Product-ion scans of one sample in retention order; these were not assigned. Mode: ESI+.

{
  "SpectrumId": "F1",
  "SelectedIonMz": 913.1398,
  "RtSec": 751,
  "ions": [[157.1254,4],[309.2822,3],[828.5669,2],[857.2427,3],[857.5890,5],[910.1550,5],[910.6390,5],[910.9565,9],[911.1678,5],[911.2941,14],[911.6290,15],[913.1418,100]]
}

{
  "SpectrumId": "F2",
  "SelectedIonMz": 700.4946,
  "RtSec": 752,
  "ions": [[117.0926,7],[186.1282,3],[233.1808,3],[309.2815,5],[331.2184,3],[371.2495,3],[380.2496,4],[389.2570,4],[409.2739,4],[429.2873,3],[438.2998,4],[447.3000,5],[467.3163,6],[496.3328,6],[505.3367,4],[525.3593,5],[554.3779,3],[621.4231,3],[631.5011,7],[679.4678,7],[680.4756,4],[698.8084,3],[698.9619,4],[700.4974,100]]
}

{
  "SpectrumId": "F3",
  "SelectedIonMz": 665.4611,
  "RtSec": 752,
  "ions": [[309.2852,11],[661.7992,23],[662.1271,14],[662.4631,29],[662.7953,9],[662.9530,7],[663.1976,8],[663.4435,11],[663.6824,6],[665.4606,100]]
}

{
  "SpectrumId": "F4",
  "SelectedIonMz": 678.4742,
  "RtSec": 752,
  "ions": [[157.1248,14],[309.2814,21],[371.2544,12],[389.2462,10],[467.3113,8],[674.7964,10],[675.1235,29],[675.4633,75],[675.7897,25],[676.0452,8],[676.1324,85],[676.4717,100],[676.8049,59],[678.4706,73]]
}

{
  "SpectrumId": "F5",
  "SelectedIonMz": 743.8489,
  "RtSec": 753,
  "ions": [[166.0917,3],[186.1244,3],[309.2839,8],[724.8284,3],[725.1701,5],[725.5062,19],[725.8392,14],[726.1710,6],[739.8433,4],[740.1791,65],[740.4352,4],[740.5165,100],[740.6806,3],[740.7520,7],[740.8496,81],[740.9926,3],[741.1867,41],[741.5191,15],[741.8504,6],[742.1826,9],[743.8448,70]]
}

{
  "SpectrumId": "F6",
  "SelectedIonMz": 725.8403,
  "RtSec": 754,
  "ions": [[117.0926,2],[175.1366,2],[186.1264,1],[233.1757,1],[351.2282,1],[380.2534,2],[389.2551,2],[409.2692,2],[409.7755,1],[438.2938,2],[447.2965,2],[467.3155,3],[496.3352,2],[496.8342,1],[505.3439,1],[525.3679,2],[525.8549,1],[621.4312,1],[679.4699,1],[685.4479,2],[706.1624,1],[706.4902,1],[722.2294,4],[722.4879,5],[722.7401,4],[722.8358,1],[722.9898,3],[723.5225,7],[723.8253,1],[724.0229,4],[725.8405,100]]
}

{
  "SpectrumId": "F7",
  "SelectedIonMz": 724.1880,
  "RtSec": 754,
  "ions": [[117.0928,37],[175.1344,28],[186.1256,24],[351.2275,20],[371.2429,21],[389.2534,21],[409.2785,30],[409.7767,19],[438.2962,22],[447.2990,38],[467.3068,22],[496.3380,24],[496.8309,19],[505.3392,28],[525.3592,20],[554.3807,18],[563.3799,19],[679.4621,26],[720.4982,25],[720.8298,20],[721.1595,38],[721.4905,26],[721.9841,63],[722.2404,83],[722.4890,100]]
}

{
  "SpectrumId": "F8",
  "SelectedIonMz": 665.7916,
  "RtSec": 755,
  "ions": [[309.2833,17],[371.2502,6],[662.1221,34],[662.4608,23],[662.7956,14],[662.9399,5],[663.2078,11],[663.4628,12],[665.7935,100]]
}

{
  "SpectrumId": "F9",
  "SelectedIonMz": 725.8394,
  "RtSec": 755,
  "ions": [[117.0935,2],[175.1360,1],[186.1238,2],[233.1773,1],[273.1925,1],[313.2032,1],[351.2291,1],[371.2454,1],[380.2534,1],[389.2564,2],[409.2704,3],[429.2837,1],[438.2945,2],[447.2982,2],[467.3120,3],[496.3362,2],[496.8412,1],[505.3373,2],[525.8658,1],[554.3807,2],[563.3837,1],[591.5039,1],[621.4256,2],[679.4730,1],[706.4902,1],[721.9857,1],[722.2320,2],[722.4949,2],[722.7366,2],[723.4921,2],[723.5233,2],[724.0257,1],[725.8393,100]]
}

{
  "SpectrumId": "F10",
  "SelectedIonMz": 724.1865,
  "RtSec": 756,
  "ions": [[99.0823,26],[117.0934,33],[175.1346,33],[331.2173,22],[371.2442,25],[380.2495,28],[389.2544,24],[409.2739,41],[438.2913,36],[447.2978,37],[467.3171,54],[496.3331,35],[505.3405,34],[525.3544,26],[554.3832,25],[563.3800,22],[591.5093,29],[621.4240,34],[679.4752,25],[685.4547,25],[720.4944,27],[720.8287,54],[721.1689,38],[721.5072,39],[721.9859,52],[722.2319,100],[722.4943,65]]
}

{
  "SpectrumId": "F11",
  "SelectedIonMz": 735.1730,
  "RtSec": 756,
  "ions": [[99.0837,3],[117.0929,4],[157.1035,3],[175.1367,2],[186.1264,2],[200.1276,2],[371.2452,2],[389.2568,3],[409.2721,3],[417.2538,3],[525.3605,2],[545.3798,2],[612.4212,3],[679.4674,2],[719.8377,2],[731.5020,3],[732.5225,11],[732.7400,2],[732.8339,3],[733.0245,8],[733.2382,5],[733.4862,7],[735.1718,100]]
}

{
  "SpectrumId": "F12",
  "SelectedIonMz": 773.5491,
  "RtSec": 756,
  "ions": [[101.0621,2],[115.0797,2],[117.0912,2],[157.1244,4],[175.1355,2],[184.0730,2],[309.2818,5],[725.5057,5],[725.8422,6],[726.1730,4],[726.5009,2],[726.8453,2],[749.5111,2],[749.8477,5],[750.1844,2],[754.1896,2],[754.8387,2],[769.5078,2],[769.7745,2],[769.8605,6],[770.1957,3],[770.2679,3],[770.5219,4],[770.6073,2],[770.8556,2],[771.5488,4],[771.8685,2],[773.5488,100]]
}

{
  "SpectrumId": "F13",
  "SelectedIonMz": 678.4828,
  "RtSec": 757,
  "ions": [[117.0931,7],[157.1039,3],[157.1261,4],[309.2859,8],[371.2483,5],[380.2535,5],[389.2640,3],[447.3024,3],[617.5261,3],[674.8113,3],[674.9526,3],[675.1290,9],[675.4603,26],[675.7947,21],[676.1348,46],[676.4665,44],[676.8049,28],[676.9611,3],[678.4848,100]]
}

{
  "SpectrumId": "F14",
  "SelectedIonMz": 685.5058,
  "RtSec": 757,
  "ions": [[90.9780,3],[186.1275,2],[301.2179,2],[505.3389,3],[617.5198,100],[618.5210,48],[619.5259,13],[662.1240,2],[664.7891,2],[681.9856,3],[682.1382,7],[682.4683,3],[683.4445,3]]
}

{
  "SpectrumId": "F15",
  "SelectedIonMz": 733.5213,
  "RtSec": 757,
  "ions": [[87.0480,18],[117.0917,19],[175.1342,16],[186.1280,24],[233.1784,17],[371.2448,20],[409.2752,22],[447.2973,21],[533.3421,17],[621.4319,16],[700.4916,16],[719.5012,29],[719.8304,26],[720.1729,23],[729.4957,19],[729.8346,81],[729.9839,26],[730.1679,100],[730.5036,58],[730.8315,56],[731.1664,28],[731.4950,27],[731.8425,23],[733.5250,40]]
}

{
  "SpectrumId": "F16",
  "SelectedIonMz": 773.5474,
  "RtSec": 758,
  "ions": [[117.0918,2],[157.1234,2],[184.0754,2],[233.1775,1],[309.2845,4],[313.2037,2],[323.2949,1],[389.2546,2],[617.5247,1],[725.5044,10],[725.8328,4],[726.1717,3],[726.5013,2],[749.5173,2],[749.8477,3],[750.1827,2],[753.1721,1],[769.5186,2],[769.8630,3],[770.0189,4],[770.1844,2],[770.2679,4],[770.5257,3],[771.5325,5],[771.8694,6],[773.5472,100]]
}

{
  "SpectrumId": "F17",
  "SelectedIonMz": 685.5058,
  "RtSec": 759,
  "ions": [[90.9792,6],[117.0926,3],[389.2542,3],[617.5209,100],[618.5242,50],[619.5239,12],[620.5222,2],[655.4101,2],[661.4522,4],[666.9429,4],[679.1375,2],[683.4631,3]]
}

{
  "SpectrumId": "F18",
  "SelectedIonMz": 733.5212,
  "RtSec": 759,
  "ions": [[87.0469,39],[115.0769,27],[117.0929,34],[157.1266,28],[186.1263,27],[200.1199,26],[233.1788,36],[385.2471,27],[389.2604,34],[394.7516,26],[409.7767,27],[417.2584,35],[447.2935,36],[475.2835,27],[554.3775,27],[597.3826,27],[699.4726,30],[719.5115,29],[719.8356,52],[720.1699,39],[729.5075,38],[729.8363,100],[730.1685,86],[730.4910,27],[730.8320,62],[731.1652,85],[731.4836,47],[731.8346,31],[733.5170,36]]
}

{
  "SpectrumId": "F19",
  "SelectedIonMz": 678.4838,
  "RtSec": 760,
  "ions": [[117.0940,4],[157.1222,5],[186.1253,3],[309.2825,5],[380.2517,4],[661.4800,4],[675.1250,11],[675.4542,14],[675.7980,17],[676.1329,40],[676.4723,22],[676.8052,16],[678.4777,100]]
}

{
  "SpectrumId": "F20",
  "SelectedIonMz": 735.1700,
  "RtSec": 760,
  "ions": [[87.0436,2],[117.0888,2],[157.1216,2],[359.2122,1],[371.2405,2],[389.2542,1],[409.7817,1],[423.2737,2],[447.2935,2],[467.3182,2],[475.2945,3],[554.3771,2],[612.4219,2],[641.4412,2],[719.5023,3],[719.8406,2],[720.1686,3],[732.4924,3],[732.7274,2],[733.0278,3],[733.2409,2],[735.1703,100]]
}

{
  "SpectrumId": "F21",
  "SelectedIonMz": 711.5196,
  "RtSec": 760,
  "ions": [[90.9779,4],[115.0766,3],[117.0915,4],[166.1274,2],[175.1355,2],[186.1258,2],[309.2830,3],[327.2318,4],[389.2558,2],[505.3385,2],[621.4233,2],[643.4271,2],[643.5337,100],[644.5378,40],[645.5435,8],[646.5411,2],[679.4687,2],[708.2170,2],[708.4797,2],[708.8087,2],[709.1508,4],[709.4960,4],[709.8201,4]]
}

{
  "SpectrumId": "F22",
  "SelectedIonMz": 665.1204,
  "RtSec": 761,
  "ions": [[186.1250,7],[195.0866,5],[233.1809,5],[661.4562,36],[661.7927,100],[662.1230,70],[662.4579,40],[662.7917,14],[662.9437,8],[663.2065,6],[663.4656,11],[665.1252,94]]
}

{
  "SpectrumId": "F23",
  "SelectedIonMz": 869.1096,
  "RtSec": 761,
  "ions": [[117.0912,3],[157.1233,5],[175.1405,3],[233.1785,3],[309.2837,6],[389.2588,3],[643.5284,2],[726.1876,3],[813.8881,2],[833.5896,2],[835.5815,2],[865.2283,2],[865.5967,3],[866.1368,3],[866.2679,5],[866.5956,8],[866.9273,32],[867.1384,4],[867.2640,55],[867.4407,2],[867.5003,2],[867.5963,41],[869.1101,100]]
}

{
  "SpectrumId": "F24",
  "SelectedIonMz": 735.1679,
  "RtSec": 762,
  "ions": [[87.0458,3],[99.0826,1],[115.0749,2],[117.0928,2],[157.1053,1],[200.1223,2],[233.1790,1],[371.2356,1],[417.2491,2],[438.2967,1],[447.3029,2],[467.3130,1],[481.3031,2],[525.3590,2],[554.3775,2],[719.5033,4],[719.8359,3],[720.5043,2],[732.5194,2],[732.8374,2],[732.9906,2],[733.4755,2],[733.5353,1],[735.1695,100]]
}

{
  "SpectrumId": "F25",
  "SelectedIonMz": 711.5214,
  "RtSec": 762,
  "ions": [[90.9775,3],[108.0884,2],[175.1315,2],[233.1788,1],[309.2793,2],[313.2010,1],[487.3333,1],[505.3450,2],[563.3818,2],[573.5115,1],[643.4172,2],[643.5325,100],[643.6373,1],[644.5368,39],[645.5382,11],[646.5443,2],[707.9647,2],[708.4967,2],[708.8162,6],[709.1500,7],[709.4807,7],[709.8141,3]]
}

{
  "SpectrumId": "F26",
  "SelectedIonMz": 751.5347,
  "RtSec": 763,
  "ions": [[115.0752,3],[157.1252,3],[309.2839,4],[643.5356,3],[725.5030,22],[725.8379,40],[726.1702,28],[726.5082,15],[726.8414,6],[727.1667,2],[728.1591,3],[728.8260,2],[729.1570,2],[734.8430,3],[738.1722,3],[747.7460,3],[747.8334,5],[747.9971,9],[748.1826,3],[748.2539,4],[748.5009,7],[748.8342,5],[748.9894,2],[749.1719,4],[749.5102,26],[749.6458,2],[749.8442,31],[751.5325,100]]
}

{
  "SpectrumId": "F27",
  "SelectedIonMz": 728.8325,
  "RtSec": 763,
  "ions": [[725.1637,2],[725.5033,71],[725.7484,2],[725.8384,100],[725.9933,1],[726.1722,65],[726.5071,32],[726.8416,13],[727.1757,4],[728.8319,3]]
}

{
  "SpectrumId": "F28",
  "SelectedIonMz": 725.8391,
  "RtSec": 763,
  "ions": [[117.0927,1],[175.1341,1],[186.1263,2],[233.1785,1],[313.2010,1],[342.2226,1],[351.2290,1],[380.2490,2],[389.2564,2],[409.2722,2],[409.7739,1],[429.2889,1],[438.2912,2],[438.7941,1],[447.2981,2],[467.3143,3],[467.8167,1],[496.3374,2],[496.8393,1],[505.3404,2],[525.3566,2],[525.8569,1],[554.3757,1],[554.8788,1],[563.3853,1],[583.4003,1],[621.4233,1],[679.4661,1],[723.4921,2],[723.8248,3],[724.1562,3],[725.8375,100]]
}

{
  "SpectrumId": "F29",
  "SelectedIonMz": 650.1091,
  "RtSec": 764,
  "ions": [[309.2823,8],[646.7683,7],[647.1204,6],[647.4799,5],[647.7591,5],[650.1120,100]]
}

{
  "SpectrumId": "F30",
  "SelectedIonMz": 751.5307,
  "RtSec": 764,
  "ions": [[157.1246,4],[309.2816,4],[553.3708,3],[725.1767,2],[725.5049,34],[725.8378,53],[726.1743,45],[726.5062,19],[726.8521,8],[727.1761,3],[728.1538,2],[728.4902,6],[728.8300,2],[734.8370,4],[736.4949,3],[747.7506,6],[747.8409,4],[747.9968,16],[748.1815,5],[748.2523,12],[748.5077,9],[748.8365,4],[749.1705,6],[749.5112,19],[749.8443,34],[751.5346,100]]
}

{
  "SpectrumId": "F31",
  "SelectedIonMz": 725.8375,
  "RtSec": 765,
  "ions": [[99.0826,1],[117.0922,2],[157.1042,1],[175.1350,1],[233.1766,1],[351.2269,1],[371.2458,1],[380.2505,2],[389.2574,2],[409.2724,2],[409.7745,1],[438.2919,3],[438.7941,1],[447.2997,2],[467.3137,3],[467.8166,1],[496.3334,2],[496.8339,1],[505.3362,1],[525.3527,2],[554.3786,2],[554.8745,1],[563.3879,1],[583.3975,1],[612.4188,1],[621.4224,1],[679.4680,2],[723.4969,2],[723.8265,3],[724.1620,2],[725.8367,100]]
}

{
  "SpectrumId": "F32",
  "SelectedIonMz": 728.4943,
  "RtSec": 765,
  "ions": [[724.8270,1],[725.1632,2],[725.5024,84],[725.8377,100],[725.9860,2],[726.1724,73],[726.5057,34],[726.8417,14],[728.4950,6]]
}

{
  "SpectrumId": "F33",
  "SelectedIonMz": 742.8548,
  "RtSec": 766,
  "ions": [[115.0787,10],[117.0920,8],[175.1327,9],[387.2362,7],[447.2958,7],[510.3291,6],[533.3324,10],[539.3618,8],[591.3804,7],[599.5085,7],[725.5006,54],[725.8359,29],[726.1641,11],[728.8393,9],[729.1465,6],[737.5001,7],[738.8331,8],[739.1771,24],[739.5124,35],[739.8351,23],[740.0272,11],[740.1801,69],[740.5135,100],[740.8418,47],[741.0350,12],[741.1808,24]]
}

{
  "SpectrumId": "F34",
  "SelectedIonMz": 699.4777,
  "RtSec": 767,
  "ions": [[309.2814,5],[389.2541,4],[695.8139,5],[695.9609,8],[696.1448,7],[696.2195,8],[696.4664,14],[696.7081,6],[696.8070,4],[696.9670,7],[699.4772,100]]
}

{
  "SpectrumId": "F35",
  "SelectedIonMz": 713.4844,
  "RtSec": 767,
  "ions": [[99.0817,5],[101.0618,6],[117.0900,7],[157.1225,6],[175.1364,6],[309.2849,10],[331.2135,5],[380.2483,5],[389.2561,6],[409.2769,6],[438.2834,6],[447.2957,9],[467.8164,5],[487.3195,6],[496.3353,7],[643.5339,78],[644.5397,38],[645.5439,6],[661.4645,5],[709.8192,12],[710.1543,30],[710.4861,41],[710.7387,8],[710.8184,17],[710.9723,7],[711.1509,17],[711.2313,7],[711.4427,8],[713.4855,100]]
}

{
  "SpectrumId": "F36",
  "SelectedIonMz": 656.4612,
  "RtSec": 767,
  "ions": [[115.9602,5],[157.1255,5],[331.2099,5],[591.4970,18],[592.5156,5],[654.4304,6],[656.4638,100]]
}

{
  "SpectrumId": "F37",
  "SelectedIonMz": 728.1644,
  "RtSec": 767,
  "ions": [[724.4913,1],[724.8279,2],[725.1619,3],[725.5017,81],[725.7360,3],[725.8364,100],[725.9904,2],[726.1709,72],[726.5046,33],[728.1616,2]]
}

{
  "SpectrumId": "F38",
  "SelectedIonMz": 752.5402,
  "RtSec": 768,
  "ions": [[115.0741,8],[117.0926,5],[175.1271,5],[233.1788,7],[495.3283,5],[617.5176,28],[618.5149,12],[699.4804,5],[725.8348,7],[726.1693,36],[726.5054,20],[726.8390,12],[732.7510,6],[734.8307,19],[735.1730,8],[735.4937,5],[737.2493,5],[748.8484,20],[749.1713,17],[749.5159,17],[749.8374,13],[750.1691,17],[750.5042,13],[750.7505,9],[750.8437,12],[751.0060,9],[752.5374,100]]
}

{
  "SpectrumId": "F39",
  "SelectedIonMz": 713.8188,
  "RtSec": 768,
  "ions": [[90.9787,5],[115.0775,4],[117.0908,4],[157.1220,9],[233.1747,5],[309.2834,13],[339.2931,5],[371.2401,4],[380.2494,7],[389.2588,9],[409.2628,4],[438.2936,12],[447.2931,7],[467.3077,6],[496.3341,6],[505.3376,9],[525.3513,6],[554.3740,4],[563.3768,3],[643.5315,100],[644.5368,30],[645.5402,9],[699.9819,4],[710.1533,16],[710.4840,21],[710.7189,3],[710.8239,19],[710.9781,7],[711.1630,11],[711.4341,9],[711.4941,8],[711.7195,4],[713.8197,81]]
}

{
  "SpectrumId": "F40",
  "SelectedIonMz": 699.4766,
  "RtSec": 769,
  "ions": [[117.0915,4],[309.2832,9],[695.8198,10],[695.9666,7],[696.1429,7],[696.4855,6],[696.7098,4],[696.8130,8],[697.3422,5],[699.4792,100]]
}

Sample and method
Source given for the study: food metagenome
Instrument: maXis
Sample: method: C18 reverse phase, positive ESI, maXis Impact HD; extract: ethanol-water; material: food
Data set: GFOP - Food - Plate1-26;28
